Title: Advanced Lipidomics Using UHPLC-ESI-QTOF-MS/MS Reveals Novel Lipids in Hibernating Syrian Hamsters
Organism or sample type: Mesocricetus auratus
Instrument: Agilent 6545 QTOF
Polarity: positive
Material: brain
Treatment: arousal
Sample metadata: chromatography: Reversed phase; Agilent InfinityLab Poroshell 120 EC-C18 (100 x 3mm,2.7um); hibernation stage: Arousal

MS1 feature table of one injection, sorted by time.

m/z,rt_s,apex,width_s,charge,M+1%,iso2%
726.546,348,1.8e3,9,1,48,-
469.364,348,1.6e3,6,1,38,-
830.625,348,9.2e2,12,1,62,-
762.507,348,8.4e2,6,-,-,-
744.553,349,1.2e3,10,1,55,-
226.134,349,8.7e2,126,-,-,-
828.607,349,8.6e2,51,1,51,-
572.456,349,8.1e2,11,-,-,-
754.501,349,7.9e2,5,-,-,-
367.270,349,7.5e2,15,-,-,-
170.154,350,5.2e3,303,-,-,-
764.522,350,2.0e3,7,1,47,-
385.346,350,1.6e3,12,-,-,-
425.339,350,1.5e3,6,-,-,-
822.560,350,1.2e3,15,1,52,-
469.328,350,9.3e2,47,-,-,-
657.235,351,1.6e3,10,1,41,-
900.558,351,9.7e2,5,1,51,-
1123.021,351,8.5e2,6,2,103,-
623.503,352,3.5e3,7,1,47,-
883.533,352,1.9e3,6,1,54,-
905.514,352,1.7e3,6,1,65,-
1079.057,352,1.6e3,6,2,110,-
927.497,352,1.1e3,6,1,55,-
1090.046,352,9.8e2,6,2,93,-
1112.029,352,8.6e2,6,2,151,-
612.556,353,1.4e3,27,1,51,-
1101.040,353,1.2e3,6,2,141,-
425.366,354,1.4e3,83,-,-,-
638.582,354,1.0e3,9,1,42,-
748.529,355,2.2e3,10,1,46,-
880.648,355,1.7e3,12,1,55,-
698.522,355,1.2e3,7,-,-,-
608.465,355,7.5e2,9,-,-,-
778.501,355,7.3e2,6,-,-,-
697.525,356,1.1e3,7,-,-,-
198.993,358,1.1e3,137,-,-,-
808.547,359,8.0e2,17,-,-,-
327.381,359,7.7e2,138,-,-,-
678.506,360,1.3e3,7,1,61,-
